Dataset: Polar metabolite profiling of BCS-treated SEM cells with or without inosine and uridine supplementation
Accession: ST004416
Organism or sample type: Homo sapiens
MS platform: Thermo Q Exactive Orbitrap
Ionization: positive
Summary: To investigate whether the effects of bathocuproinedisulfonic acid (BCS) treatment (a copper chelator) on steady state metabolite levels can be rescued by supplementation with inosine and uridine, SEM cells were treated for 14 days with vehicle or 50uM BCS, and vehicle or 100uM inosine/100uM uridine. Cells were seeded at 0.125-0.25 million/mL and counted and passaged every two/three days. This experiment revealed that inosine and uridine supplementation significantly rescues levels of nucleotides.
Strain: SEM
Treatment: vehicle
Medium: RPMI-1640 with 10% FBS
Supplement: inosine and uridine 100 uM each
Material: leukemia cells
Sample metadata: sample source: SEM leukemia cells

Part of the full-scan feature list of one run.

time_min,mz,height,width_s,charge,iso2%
2.73,310.110,2.5e5,14,-,-
2.73,166.159,2.5e5,10,-,-
2.73,206.139,2.1e5,6,-,-
2.75,473.278,6.6e5,15,-,-
2.75,213.168,5.0e5,14,-,-
2.75,110.024,4.5e5,10,-,-
2.75,315.264,3.9e5,14,-,-
2.75,298.096,3.7e5,10,-,-
2.75,201.160,3.6e5,16,-,-
2.75,136.112,3.0e5,21,-,-
2.75,155.107,2.7e5,20,-,-
2.75,214.144,2.5e5,18,-,-
2.77,228.048,2.5e5,7,-,-
2.77,100.076,2.4e5,13,-,-
2.79,296.131,7.3e5,97,-,-
2.79,171.113,6.9e5,89,-,-
2.79,327.201,3.4e5,12,-,-
2.79,144.065,2.8e5,23,-,-
2.79,429.252,2.7e5,9,-,-
2.79,208.154,2.6e5,5,-,-
2.79,199.152,2.3e5,8,-,-
2.79,128.070,2.0e5,12,-,-
2.79,131.162,1.7e5,7,-,-
2.81,355.063,6.4e5,14,-,-
2.81,294.054,6.2e5,20,-,-
2.81,209.102,5.5e5,23,-,-
2.81,183.102,3.3e5,23,-,-
2.81,135.101,3.0e5,13,-,-
2.81,126.055,2.7e5,14,-,-
2.81,299.087,2.0e5,6,-,-
2.81,345.230,1.9e5,8,-,-
2.81,204.123,1.8e5,13,-,-
2.81,200.128,1.8e5,9,-,-
2.83,203.175,5.2e5,16,-,-
2.83,174.112,3.1e5,37,-,-
2.83,858.599,2.1e5,12,-,-
2.85,206.066,6.7e5,13,-,-
2.85,243.099,3.6e5,13,-,-
2.85,422.977,2.6e5,18,-,-
2.85,139.075,2.6e5,18,-,-
2.85,358.207,2.4e5,16,-,-
2.85,771.606,2.1e5,28,-,-
2.87,234.133,3.2e5,26,-,-
2.87,219.057,2.9e5,26,-,-
2.87,402.233,1.9e5,9,-,-
2.87,186.112,1.7e5,13,-,-
2.87,190.107,1.7e5,14,-,-
2.89,325.102,3.2e5,18,-,-
2.89,124.039,3.1e5,16,-,-
2.90,156.102,5.5e5,17,-,-
2.90,482.905,4.0e5,16,-,-
2.90,128.107,3.6e5,30,-,-
2.90,279.058,2.7e5,10,-,-
2.90,457.303,2.7e5,23,-,-
2.90,708.543,1.9e5,18,-,-
2.90,167.093,1.6e5,7,-,-
2.92,87.399,6.9e5,28,-,-
2.92,313.103,6.0e5,15,-,-
2.92,461.358,5.0e5,44,-,-
2.92,788.539,2.6e5,23,-,-
2.92,200.055,2.5e5,9,-,-
2.92,821.623,1.9e5,13,-,-
2.92,81.505,1.8e5,14,-,-
2.92,799.637,1.8e5,18,-,-
2.92,638.570,1.7e5,14,-,-
2.94,479.945,7.7e5,26,-,-
2.94,490.329,3.2e5,15,-,-
2.94,188.092,2.8e5,11,-,-
2.94,100.112,2.7e5,22,-,-
2.94,544.692,2.2e5,7,-,-
2.94,721.591,2.1e5,51,-,-
2.94,612.555,1.6e5,14,-,-
2.94,89.842,1.5e5,9,-,-
2.96,478.953,7.3e5,32,-,-
2.96,676.441,2.6e5,15,-,-
2.96,422.337,1.9e5,17,-,-
2.98,846.903,6.7e5,14,1,-
2.98,689.454,3.3e5,20,2,-
2.98,711.467,2.8e5,26,2,-
2.98,918.596,2.6e5,15,-,-
2.98,488.358,2.5e5,55,-,-
2.98,873.555,2.5e5,23,-,-
2.98,588.383,2.4e5,21,3,-
2.98,822.634,2.3e5,29,-,-
2.98,721.505,2.2e5,34,-,-
2.98,838.556,1.9e5,22,-,-
2.98,609.900,1.8e5,11,-,-
2.98,760.510,1.8e5,10,-,-
3.00,445.952,9.3e5,40,-,-
3.00,653.427,4.9e5,18,-,-
3.00,412.936,4.0e5,25,-,-
3.00,777.506,3.6e5,23,2,-
3.00,733.483,3.5e5,24,2,-
3.00,445.732,3.2e5,21,-,-
3.00,808.520,3.2e5,16,-,-
3.00,574.042,3.1e5,22,-,-
3.00,139.050,2.9e5,23,-,-
3.00,762.524,2.3e5,10,-,-
3.00,776.553,2.3e5,24,-,-
3.00,133.076,2.1e5,15,-,-
3.00,121.039,2.0e5,20,-,-
3.00,795.570,1.9e5,11,-,-
3.00,822.035,1.6e5,12,-,-
3.00,815.695,1.5e5,9,-,-
3.02,195.076,7.5e5,17,-,-
3.02,697.953,7.4e5,25,-,-
3.02,475.012,5.0e5,23,-,-
3.02,476.005,3.0e5,29,-,-
3.02,446.019,3.0e5,12,-,-
3.02,487.005,2.9e5,23,-,-
3.02,799.520,2.8e5,11,2,-
3.02,631.914,2.7e5,21,2,-
3.02,757.473,2.6e5,17,-,-
3.02,576.410,2.5e5,54,-,-
3.02,311.073,2.4e5,8,-,-
3.02,468.317,2.2e5,18,-,-
3.02,836.541,1.9e5,10,-,-
3.02,678.505,1.5e5,11,-,-
3.04,851.542,4.0e5,22,-,-
3.04,384.295,2.6e5,32,-,-
3.04,605.549,2.3e5,16,-,-
3.04,683.435,2.2e5,9,-,-
3.04,217.070,2.2e5,11,-,-
3.04,690.540,2.1e5,17,-,-
3.04,740.521,2.1e5,17,-,-
3.04,787.523,1.8e5,18,-,-
3.04,749.621,1.7e5,15,-,-
3.04,722.507,1.6e5,8,-,-
3.06,446.010,8.6e5,46,-,-
3.06,821.532,2.2e5,7,-,-
3.06,240.086,2.1e5,15,-,-
3.06,895.570,2.0e5,9,-,-
3.06,713.446,2.0e5,16,-,-
3.08,804.486,4.0e5,18,1,-
3.08,761.462,3.8e5,16,-,-
3.08,498.645,3.1e5,23,-,-
3.08,215.978,2.7e5,24,-,-
3.08,702.498,2.5e5,13,-,-
3.08,377.262,2.3e5,21,-,-
3.08,731.605,2.2e5,38,-,-
3.08,875.574,1.8e5,10,-,-
3.10,425.010,7.8e5,21,1,-
3.10,449.968,7.7e5,40,1,-
3.10,428.951,4.4e5,23,-,-
3.10,691.433,2.9e5,13,-,-
3.10,111.493,2.6e5,48,-,-
3.10,749.976,1.6e5,6,-,-
3.12,502.041,8.7e5,7,-,-
3.12,354.120,3.2e5,53,-,-
3.12,309.126,2.3e5,37,-,-
3.12,214.090,1.9e5,45,-,-
3.12,306.263,1.5e5,8,-,-
3.12,187.126,1.5e5,15,-,-
3.13,562.343,7.8e5,24,1,-
3.13,411.944,4.4e5,26,-,-
3.13,783.475,3.5e5,11,-,-
3.13,868.508,3.4e5,20,-,-
3.13,355.219,3.0e5,14,-,-
3.13,211.169,2.2e5,36,-,-
3.13,193.159,1.8e5,40,-,-
3.15,780.457,7.5e5,21,1,-
3.15,443.273,5.6e5,21,2,-
3.15,824.484,4.5e5,25,1,-
3.15,137.071,4.0e5,21,-,-
3.15,202.180,3.3e5,26,-,-
3.15,139.087,3.2e5,11,-,-
3.15,445.722,3.1e5,18,-,-
3.15,874.058,2.5e5,14,-,-
3.15,487.298,2.4e5,15,-,-
3.15,609.388,2.3e5,15,-,-
3.15,669.420,1.9e5,22,-,-
3.15,401.261,1.9e5,10,-,-
3.17,716.935,8.3e5,22,1,-
3.17,652.410,5.6e5,20,-,-
3.17,739.450,3.7e5,26,-,-
3.17,446.225,3.7e5,41,-,-
3.17,71.939,3.3e5,33,-,-
3.17,826.497,3.3e5,16,-,-
3.17,771.569,2.6e5,41,-,-
3.17,740.463,2.5e5,28,-,-
3.17,136.021,2.2e5,62,-,-
3.19,377.233,5.7e5,20,2,-
3.19,607.373,3.6e5,17,-,-
3.19,540.833,3.4e5,15,-,-
3.19,259.081,3.2e5,30,-,-
3.19,89.997,3.0e5,8,-,-
3.19,496.340,2.9e5,25,-,-
3.19,446.019,2.8e5,24,-,-
3.19,302.050,2.7e5,17,-,-
3.19,357.235,2.3e5,8,-,-
3.19,216.196,2.0e5,21,-,-
3.21,518.819,3.4e5,9,-,-
3.21,251.185,2.9e5,30,-,-
3.21,542.671,2.8e5,9,-,-
3.21,176.071,2.6e5,14,-,-
3.21,228.159,2.0e5,10,-,-
3.23,564.359,8.7e5,21,1,-
3.23,476.306,8.0e5,21,1,-
3.23,160.043,5.8e5,20,-,-
3.23,421.760,2.9e5,15,-,-
3.23,483.634,2.3e5,18,-,-
3.25,520.333,9.1e5,20,1,-
3.25,649.382,7.3e5,16,-,-
3.25,432.279,6.1e5,21,-,-
3.25,472.275,6.0e5,21,1,-
3.25,540.330,5.9e5,22,-,-
3.25,344.117,3.9e5,31,-,-
3.25,842.953,3.6e5,45,-,-
3.25,245.095,3.2e5,28,-,-
3.25,203.103,3.1e5,17,-,-
3.25,198.087,2.9e5,41,-,-
3.25,377.166,2.5e5,74,-,-
3.25,496.303,2.1e5,25,-,-
3.25,253.128,2.1e5,15,-,-
3.25,414.321,2.1e5,20,-,-
3.25,197.128,1.8e5,9,-,-
3.25,918.596,1.8e5,7,-,-
3.25,650.467,1.6e5,40,-,-
3.25,869.942,1.6e5,45,-,-
3.25,200.164,1.5e5,40,-,-
3.25,124.112,1.5e5,6,-,-
3.25,736.574,1.5e5,14,-,-
3.27,808.524,3.1e5,8,-,-
3.27,379.249,1.8e5,15,-,-
3.27,180.175,1.6e5,32,-,-
3.27,190.107,1.4e5,10,-,-
3.29,255.043,3.9e5,22,-,-
3.29,368.720,1.8e5,9,-,-
3.29,247.088,1.7e5,15,-,-
3.31,399.748,3.2e5,22,-,-
3.31,428.248,3.0e5,15,-,-
3.31,295.211,2.4e5,33,-,-
3.31,184.097,2.1e5,39,-,-
3.33,416.373,6.5e5,36,1,-
3.33,444.368,6.3e5,21,1,-
3.33,388.253,5.5e5,23,-,-
3.33,428.373,3.7e5,33,-,-
3.33,372.347,3.2e5,34,-,-
3.33,620.436,2.8e5,82,-,-
3.33,585.359,2.5e5,21,-,-
3.35,152.071,4.2e5,15,-,-
3.36,101.071,5.0e5,15,-,-
3.36,71.939,3.1e5,9,-,-
3.36,95.060,1.9e5,15,-,-
3.36,394.352,1.6e5,34,-,-
3.36,337.031,1.6e5,7,-,-
3.36,102.091,1.5e5,38,-,-
3.36,170.096,1.3e5,9,-,-
3.36,90.066,1.1e5,10,-,-
3.38,438.378,1.9e5,64,-,-
3.38,822.635,1.8e5,6,-,-
3.38,150.055,1.2e5,9,-,-
3.40,841.948,8.4e5,47,-,-
3.40,235.007,5.4e5,13,-,-
3.40,431.392,4.6e5,41,-,-
3.40,202.107,4.3e5,51,-,-
3.40,231.097,3.3e5,18,-,-
3.40,87.399,3.0e5,6,-,-
3.40,843.945,2.4e5,34,-,-
3.40,844.434,2.3e5,62,1,-
3.40,174.076,2.2e5,54,-,-
3.40,400.341,1.8e5,17,-,-
3.40,172.133,1.7e5,49,-,-
3.40,234.011,1.5e5,8,-,-
3.40,126.055,1.5e5,13,-,-
3.40,128.070,1.4e5,21,-,-
3.40,156.102,1.4e5,26,-,-
3.40,751.544,1.1e5,17,-,-
3.42,186.076,5.6e5,23,-,-
3.42,388.341,3.9e5,26,-,-
3.42,287.232,2.6e5,13,-,-
3.42,355.063,2.5e5,24,-,-
3.42,171.076,2.2e5,11,-,-
3.42,164.055,1.8e5,9,-,-
3.42,172.141,1.6e5,38,-,-
3.42,72.050,1.5e5,26,-,-
3.42,708.487,1.3e5,13,-,-
3.44,168.066,4.1e5,18,-,-
3.44,258.074,1.2e5,8,-,-
3.46,131.034,6.0e5,13,-,-
3.46,312.114,1.4e5,46,-,-
3.46,100.039,1.4e5,5,-,-
3.48,213.087,5.9e5,47,-,-
3.48,127.087,3.8e5,18,-,-
3.48,240.152,1.9e5,14,-,-
3.48,136.112,1.9e5,67,-,-
3.48,313.102,1.6e5,15,-,-
3.48,260.185,1.6e5,24,-,-
3.48,445.927,1.4e5,21,-,-
3.48,513.320,1.3e5,8,-,-
3.50,218.139,5.5e5,18,-,-
3.50,414.029,4.6e5,24,-,-
3.50,241.154,3.4e5,25,-,-
3.50,332.330,2.9e5,32,-,-
3.50,238.082,2.1e5,13,-,-
3.50,90.108,2.1e5,20,-,-
3.50,156.065,2.0e5,23,-,-
3.50,219.057,2.0e5,57,-,-
3.50,166.097,1.6e5,14,-,-
3.50,216.159,1.4e5,10,-,-
3.50,542.671,1.1e5,8,-,-
3.52,230.066,7.0e5,16,-,-
3.52,304.299,3.2e5,21,-,-
3.52,128.042,2.1e5,11,-,-
3.52,271.092,1.9e5,30,-,-
3.52,492.985,1.6e5,43,-,-
3.52,206.083,1.6e5,16,-,-
3.52,212.055,1.3e5,13,-,-
3.52,721.505,1.1e5,23,-,-
3.52,215.102,1.1e5,6,-,-
3.54,328.109,9.2e4,11,-,-
3.56,261.130,1.5e5,26,-,-
3.56,133.076,1.3e5,16,-,-
3.56,840.641,1.2e5,7,-,-
3.57,414.236,2.3e5,6,-,-
3.57,276.071,1.6e5,26,-,-
3.57,111.055,1.5e5,21,-,-
3.57,229.154,1.1e5,14,-,-
3.59,240.069,5.3e5,14,-,-
3.59,413.782,4.0e5,17,-,-
3.59,425.287,1.5e5,36,-,-
3.59,147.092,1.1e5,36,-,-
3.59,537.192,9.7e4,20,-,-
3.59,246.170,9.1e4,8,-,-
3.59,177.066,8.6e4,6,-,-
3.61,71.939,2.8e5,48,-,-
3.61,146.117,8.8e4,23,-,-
3.63,155.045,3.0e5,22,-,-
3.63,415.972,1.2e5,7,-,-
3.63,184.133,1.1e5,11,-,-
3.63,88.112,1.0e5,10,-,-
3.63,154.050,8.6e4,11,-,-
3.65,162.076,6.1e5,31,-,-
3.65,172.060,5.2e5,18,-,-
3.65,222.122,1.2e5,22,-,-
3.65,81.045,1.2e5,16,-,-
3.65,814.686,1.1e5,10,-,-
3.65,719.540,1.1e5,23,-,-
3.67,334.222,2.9e5,17,-,-
3.67,281.099,1.5e5,21,-,-
3.67,830.906,1.1e5,36,-,-
3.67,752.517,8.6e4,10,-,-
3.69,150.112,7.2e5,23,-,-
3.69,367.005,2.1e5,22,-,-
3.69,239.175,1.8e5,17,-,-
3.69,144.085,1.7e5,18,-,-
3.69,434.312,1.3e5,15,-,-
3.69,337.031,1.3e5,34,-,-
3.69,84.620,1.3e5,14,-,-
3.69,294.154,1.2e5,57,-,-
3.69,281.140,1.2e5,14,-,-
3.69,209.102,1.0e5,15,-,-
3.71,491.983,4.9e5,146,-,-
3.71,90.547,1.4e5,31,-,-
3.71,371.314,1.2e5,56,-,-
3.73,104.070,2.4e5,44,-,-
3.73,125.071,2.3e5,44,-,-
3.73,594.030,1.9e5,17,-,-
3.73,151.096,1.8e5,20,-,-
3.73,416.100,1.3e5,14,-,-
3.73,254.107,1.1e5,6,-,-
3.73,418.946,9.8e4,8,-,-
3.73,167.093,7.0e4,7,-,-
3.75,176.105,1.5e5,8,-,-
3.75,199.116,1.1e5,28,-,-
3.75,665.463,9.5e4,15,-,-
3.75,116.070,8.7e4,18,-,-
3.77,158.117,3.0e5,21,-,-
3.77,137.059,1.9e5,16,-,-
3.77,570.458,1.1e5,26,-,-
3.77,126.055,8.9e4,9,-,-
3.77,138.055,8.9e4,14,-,-
3.77,210.134,8.1e4,8,-,-
3.79,83.060,5.1e5,24,-,-
3.79,413.775,3.2e5,16,-,-
3.79,128.107,1.3e5,45,-,-
3.79,175.116,1.2e5,22,-,-
3.79,184.006,1.1e5,10,-,-
3.79,799.636,9.4e4,9,-,-
3.79,760.460,8.3e4,7,-,-
3.80,131.049,2.2e5,23,-,-
3.80,178.118,1.2e5,25,-,-
3.80,158.096,1.1e5,17,-,-
3.80,87.511,8.7e4,54,-,-
3.82,175.144,3.8e5,26,-,-
3.82,604.058,1.5e5,18,-,-
3.82,186.222,8.9e4,21,-,-
3.82,229.154,6.8e4,11,-,-
3.84,414.051,2.4e5,13,-,-
3.84,140.079,2.1e5,26,-,-
3.84,217.140,1.7e5,20,-,-
3.84,152.107,1.2e5,22,-,-
3.84,271.064,1.1e5,11,-,-
3.86,118.065,2.7e5,28,-,-
3.86,171.103,1.4e5,22,-,-
3.86,246.170,1.0e5,11,-,-
3.86,174.107,1.0e5,26,-,-
3.86,128.071,1.0e5,9,-,-
3.86,175.148,8.5e4,46,-,-
3.86,87.734,7.5e4,31,-,-
